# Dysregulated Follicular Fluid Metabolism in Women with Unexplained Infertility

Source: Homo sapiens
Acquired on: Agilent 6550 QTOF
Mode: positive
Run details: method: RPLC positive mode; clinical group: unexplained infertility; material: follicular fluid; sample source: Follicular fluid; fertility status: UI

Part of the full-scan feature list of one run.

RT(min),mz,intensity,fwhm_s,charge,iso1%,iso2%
7.57,309.2033,4.6e3,33,-,-,-
7.57,327.2292,3.2e3,80,-,-,-
7.57,471.3043,3.2e3,45,-,-,-
7.57,466.3493,2.5e3,33,-,-,-
7.57,346.2420,2.0e3,28,-,-,-
7.57,112.0759,1.7e3,75,-,-,-
7.57,399.1904,1.6e3,25,-,-,-
7.57,314.1700,1.6e3,80,-,-,-
7.57,336.3079,1.4e3,24,-,-,-
7.57,450.3196,1.1e3,19,-,-,-
7.57,420.2617,9.2e2,42,-,-,-
7.66,358.2924,7.5e3,57,1,24,-
7.66,345.2397,4.4e3,36,-,-,-
7.66,432.3068,4.2e3,38,-,-,-
7.66,217.1935,3.9e3,80,-,-,-
7.66,199.1676,2.6e3,42,-,-,-
7.66,361.2328,2.3e3,64,-,-,-
7.66,223.2038,1.9e3,84,-,-,-
7.66,472.3040,1.9e3,47,-,-,-
7.66,179.0821,1.7e3,126,-,-,-
7.66,328.2325,1.7e3,42,-,-,-
7.66,444.2499,1.6e3,28,-,-,-
7.66,385.3102,1.5e3,28,-,-,-
7.66,314.2664,1.4e3,87,-,-,-
7.66,391.2804,1.3e3,61,-,-,-
7.66,296.2228,1.2e3,46,-,-,-
7.66,183.1144,1.1e3,57,-,-,-
7.71,165.1263,6.0e3,76,-,-,-
7.71,259.1672,2.6e3,68,-,-,-
7.71,476.2619,2.3e3,76,-,-,-
7.71,308.7604,2.3e3,149,-,-,-
7.71,388.2075,1.5e3,54,-,-,-
7.71,506.3290,1.5e3,45,-,-,-
7.71,427.1661,1.5e3,63,-,-,-
7.71,443.2701,1.2e3,23,-,-,-
7.71,200.1996,1.2e3,23,-,-,-
7.71,299.2000,1.1e3,42,-,-,-
7.81,338.2294,7.4e3,57,-,-,-
7.81,247.2040,7.1e3,37,1,20,-
7.81,293.1736,5.4e3,52,-,-,-
7.81,145.1003,4.1e3,158,-,-,-
7.81,293.2081,3.9e3,65,1,34,-
7.81,301.2144,3.3e3,52,-,-,-
7.81,335.2770,3.1e3,31,-,-,-
7.81,406.2777,2.8e3,44,-,-,-
7.81,362.3219,2.4e3,29,-,-,-
7.81,433.3254,2.1e3,56,-,-,-
7.81,339.2411,2.1e3,42,-,-,-
7.81,408.3068,1.9e3,52,-,-,-
7.81,446.3436,1.8e3,31,-,-,-
7.81,534.3123,1.5e3,61,-,-,-
7.81,506.2928,1.3e3,17,-,-,-
7.81,229.1941,1.3e3,41,-,-,-
7.81,528.3493,1.3e3,18,-,-,-
7.86,179.1417,5.1e3,60,-,-,-
7.86,447.3075,3.9e3,41,-,-,-
7.86,150.1116,3.7e3,190,-,-,-
7.86,406.2448,2.9e3,26,-,-,-
7.86,330.2063,2.8e3,59,-,-,-
7.86,315.1563,2.6e3,37,-,-,-
7.86,395.3602,2.1e3,29,-,-,-
7.86,245.1882,1.5e3,94,-,-,-
7.86,310.7577,1.4e3,197,-,-,-
7.86,310.1444,1.3e3,47,-,-,-
7.86,364.7217,1.3e3,57,-,-,-
7.86,225.2197,1.2e3,44,-,-,-
7.86,193.0101,1.2e3,221,-,-,-
7.94,113.0588,4.7e3,326,-,-,-
7.94,392.2774,3.0e3,91,-,-,-
7.94,448.3073,2.5e3,36,-,-,-
7.94,325.1421,2.5e3,37,-,-,-
7.94,161.1312,2.3e3,210,-,-,-
7.94,302.2208,2.3e3,30,-,-,-
7.94,470.2874,2.1e3,20,-,-,-
7.94,390.2800,1.6e3,34,-,-,-
7.94,351.2490,1.3e3,44,-,-,-
7.94,151.1471,1.2e3,34,-,-,-
7.94,261.1830,1.1e3,117,-,-,-
7.94,161.0601,9.7e2,70,-,-,-
8.00,255.0823,7.5e3,64,1,25,-
8.00,159.1157,4.4e3,107,-,-,-
8.00,258.2772,3.0e3,52,-,-,-
8.00,456.3280,2.1e3,36,-,-,-
8.00,301.1753,1.7e3,30,-,-,-
8.00,200.0930,1.6e3,103,-,-,-
8.00,374.2635,1.3e3,29,-,-,-
8.00,306.7636,1.3e3,203,-,-,-
8.00,132.1008,1.2e3,184,-,-,-
8.08,269.1881,4.4e3,44,1,27,-
8.08,273.2183,2.7e3,104,-,-,-
8.08,357.2778,2.6e3,91,-,-,-
8.08,370.2392,2.4e3,35,-,-,-
8.08,438.3170,2.4e3,47,-,-,-
8.08,379.2999,2.1e3,73,-,-,-
8.08,318.2966,1.7e3,47,-,-,-
8.08,410.3232,1.6e3,30,-,-,-
8.08,115.0750,1.2e3,52,-,-,-
8.14,251.1989,6.6e3,44,1,21,-
8.14,317.2075,4.9e3,49,1,26,-
8.14,259.2039,3.8e3,43,-,-,-
